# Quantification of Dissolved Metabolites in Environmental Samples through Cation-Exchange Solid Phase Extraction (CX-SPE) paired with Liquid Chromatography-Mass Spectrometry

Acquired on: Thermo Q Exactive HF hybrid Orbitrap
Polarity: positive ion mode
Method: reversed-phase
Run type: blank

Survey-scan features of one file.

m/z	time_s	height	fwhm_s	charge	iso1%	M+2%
702.863	40	4.0e6	2	1	11	-
770.851	40	2.6e6	2	1	13	-
378.900	40	2.2e6	2	-	-	-
446.888	40	1.9e6	2	-	-	-
838.838	40	1.8e6	1	-	-	-
445.133	40	1.6e6	2	-	-	-
310.913	40	1.4e6	2	-	-	-
514.875	40	1.1e6	2	-	-	-
185.115	40	1.1e6	5	-	-	-
582.863	40	1.0e6	2	-	-	-
174.011	40	8.6e5	3	-	-	-
174.938	40	8.4e5	2	-	-	-
393.119	40	7.9e5	2	-	-	-
650.850	40	7.2e5	2	-	-	-
581.108	40	6.6e5	2	-	-	-
513.121	40	6.3e5	2	-	-	-
106.951	40	5.6e5	2	-	-	-
244.923	40	5.4e5	2	-	-	-
786.825	40	5.2e5	1	-	-	-
718.837	40	5.1e5	1	-	-	-
236.071	41	1.0e7	4	1	10	4
447.904	41	8.7e6	1	-	-	-
515.891	41	5.7e6	1	-	-	-
583.879	41	4.7e6	1	-	-	-
651.866	41	3.6e6	1	-	-	-
719.854	41	2.7e6	1	-	-	-
277.098	41	2.2e6	4	1	12	-
269.957	41	2.0e6	2	-	-	-
437.875	41	1.3e6	1	-	-	-
573.850	41	1.1e6	1	-	-	-
505.862	41	1.1e6	1	-	-	-
369.888	41	1.0e6	1	-	-	-
252.045	41	8.9e5	3	-	-	-
301.900	41	7.5e5	1	-	-	-
243.942	41	2.6e7	1	1	2	1
379.916	41	8.5e6	2	1	5	-
396.906	41	7.5e6	1	-	-	-
311.929	41	7.4e6	1	-	-	-
464.894	41	6.8e6	1	-	-	-
175.954	41	6.1e6	2	-	-	-
532.881	41	4.6e6	1	-	-	-
259.915	41	3.6e6	1	-	-	-
600.869	41	3.3e6	1	-	-	-
133.982	41	2.8e6	2	-	-	-
395.890	41	1.7e6	1	-	-	-
327.903	41	1.5e6	1	-	-	-
233.913	41	7.9e5	2	-	-	-
191.928	41	6.1e5	1	-	-	-
336.930	41	6.0e5	2	-	-	-
305.912	41	5.3e5	1	-	-	-
260.932	41	1.1e7	1	-	-	-
345.909	41	8.4e6	1	-	-	-
328.919	41	7.2e6	2	-	-	-
413.896	41	6.8e6	1	-	-	-
430.887	41	4.9e6	1	-	-	-
498.874	41	4.0e6	1	-	-	-
185.042	41	3.4e6	3	1	7	-
144.063	41	2.7e6	1	-	-	-
276.906	41	1.8e6	1	-	-	-
361.883	41	1.7e6	1	-	-	-
651.840	41	1.6e6	2	-	-	-
719.827	41	1.5e6	2	-	-	-
446.861	41	1.3e6	1	-	-	-
318.890	41	9.0e5	1	-	-	-
403.868	41	7.9e5	1	-	-	-
172.094	41	6.2e5	1	-	-	-
530.111	41	6.0e5	1	-	-	-
107.967	42	2.8e7	2	-	-	-
123.941	42	3.5e6	2	-	-	-
515.865	42	3.2e6	1	-	-	-
600.842	42	1.8e6	1	-	-	-
208.918	42	1.8e6	2	-	-	-
250.903	42	1.1e6	2	-	-	-
388.915	42	7.7e5	1	-	-	-
148.993	42	7.0e5	2	-	-	-
303.937	42	6.3e5	2	-	-	-
152.029	42	5.1e5	4	-	-	-
277.922	42	2.1e7	2	-	-	-
362.899	42	2.0e7	1	-	-	-
447.877	42	1.3e7	1	-	-	-
192.944	42	1.3e7	2	-	-	-
532.855	42	8.7e6	1	-	-	-
617.832	42	5.2e6	1	-	-	-
378.873	42	4.6e6	1	-	-	-
293.896	42	4.4e6	2	-	-	-
122.081	42	4.1e6	2	-	-	-
463.851	42	3.6e6	1	-	-	-
462.123	42	3.5e6	2	-	-	-
702.810	42	3.3e6	1	-	-	-
548.829	42	2.8e6	1	-	-	-
787.787	42	2.2e6	1	-	-	-
633.806	42	2.1e6	1	-	-	-
547.101	42	2.1e6	2	-	-	-
420.858	42	2.0e6	1	-	-	-
335.880	42	1.8e6	2	-	-	-
144.982	42	1.5e6	2	-	-	-
718.784	42	1.4e6	1	-	-	-
505.836	42	1.4e6	1	-	-	-
376.142	42	1.3e6	4	-	-	-
872.765	42	1.3e6	1	-	-	-
353.920	42	1.3e6	2	-	-	-
590.813	42	1.3e6	1	-	-	-
632.078	42	1.3e6	2	-	-	-
803.761	42	1.1e6	1	-	-	-
268.943	42	1.1e6	2	-	-	-
438.898	42	9.7e5	2	-	-	-
717.056	42	8.4e5	2	-	-	-
675.791	42	6.4e5	1	-	-	-
337.877	42	6.2e5	1	-	-	-
146.980	42	6.0e5	2	-	-	-
422.855	42	6.0e5	1	-	-	-
523.876	42	6.0e5	1	-	-	-
608.853	42	5.5e5	1	-	-	-
364.904	42	5.5e5	1	-	-	-
507.833	42	5.3e5	1	-	-	-
802.034	42	5.2e5	1	-	-	-
606.787	42	5.0e5	1	-	-	-
526.838	42	5.0e5	1	-	-	-
377.146	42	9.7e6	4	-	-	-
106.087	42	1.6e6	2	-	-	-
93.022	42	1.1e6	5	-	-	-
441.860	42	7.5e5	2	-	-	-
275.991	42	7.4e5	2	-	-	-
356.882	42	6.1e5	2	-	-	-
312.932	42	5.0e5	3	-	-	-
150.112	42	4.2e6	2	1	7	-
130.086	42	6.9e5	2	-	-	-
148.097	42	6.7e5	2	-	-	-
136.022	42	5.7e5	6	-	-	-
130.047	42	5.7e5	3	-	-	-
118.086	43	3.2e6	5	1	5	-
127.087	43	7.6e5	2	-	-	-
355.899	43	6.1e5	2	-	-	-
99.056	43	5.1e5	2	-	-	-
185.944	43	2.3e6	2	-	-	-
117.066	43	1.3e6	3	-	-	-
270.922	43	6.1e5	2	-	-	-
215.955	43	5.3e5	2	-	-	-
119.045	43	5.1e5	3	-	-	-
184.003	44	2.7e6	5	1	5	-
102.092	44	2.3e6	8	-	-	-
372.190	44	2.2e6	4	-	-	-
100.076	44	2.1e6	11	-	-	-
98.985	44	1.0e6	4	-	-	-
225.029	44	8.8e5	6	1	8	-
142.976	45	8.8e5	5	-	-	-
202.014	45	5.6e5	6	-	-	-
274.122	45	5.4e5	3	-	-	-
160.987	45	1.2e6	5	-	-	-
214.089	45	9.3e7	175	1	11	4
158.027	45	5.2e6	165	1	6	4
141.000	45	3.2e6	169	-	-	-
361.016	45	1.3e6	3	1	7	-
188.092	45	7.9e5	4	1	10	-
181.011	46	2.7e8	4	1	0	-
182.015	46	8.6e6	4	1	1	-
180.008	46	4.9e6	4	-	-	-
131.082	46	6.7e5	3	-	-	-
119.992	46	5.1e5	4	-	-	-
110.060	46	1.0e6	2	1	7	-
145.035	46	7.1e5	8	-	-	-
167.013	46	3.4e6	9	-	-	-
102.034	46	3.4e6	7	-	-	-
202.993	46	2.6e6	2	1	3	-
139.018	46	1.3e6	7	1	6	-
188.062	46	1.2e6	8	-	-	-
158.003	46	9.3e5	8	-	-	-
113.071	46	7.3e5	2	-	-	-
113.964	47	3.5e6	10	1	3	6
154.990	47	2.4e6	8	1	5	5
110.020	47	2.3e6	7	-	-	-
98.512	47	1.3e6	8	-	-	-
120.024	47	1.3e6	8	-	-	-
143.040	47	1.2e6	3	-	-	-
146.081	47	6.6e5	2	-	-	-
130.008	47	5.7e5	7	-	-	-
138.055	47	1.8e6	5	1	7	-
102.055	47	7.1e5	5	-	-	-
127.073	47	1.6e6	3	1	4	-
118.123	47	5.5e5	3	-	-	-
141.066	47	5.3e5	5	-	-	-
112.062	48	9.0e5	2	-	-	-
375.037	48	2.1e6	4	1	11	-
432.029	48	5.6e5	4	-	-	-
353.055	49	5.2e7	4	1	11	1
237.031	49	2.4e6	4	2	16	-
141.047	49	2.0e6	4	1	7	-
225.523	49	1.6e6	4	-	-	-
352.058	49	1.5e6	4	-	-	-
705.104	49	5.6e5	3	1	26	-
216.518	49	1.4e6	3	2	14	-
124.039	49	2.0e7	5	1	7	-
96.045	50	1.3e7	3	1	5	-
158.961	50	9.8e5	7	-	-	-
111.039	50	7.7e5	7	-	-	-
129.052	52	1.0e6	7	1	5	-
259.148	52	6.7e5	5	1	14	-
95.050	53	5.8e6	169	-	-	-
143.997	53	2.3e6	9	-	-	-
231.116	53	1.0e6	163	-	-	-
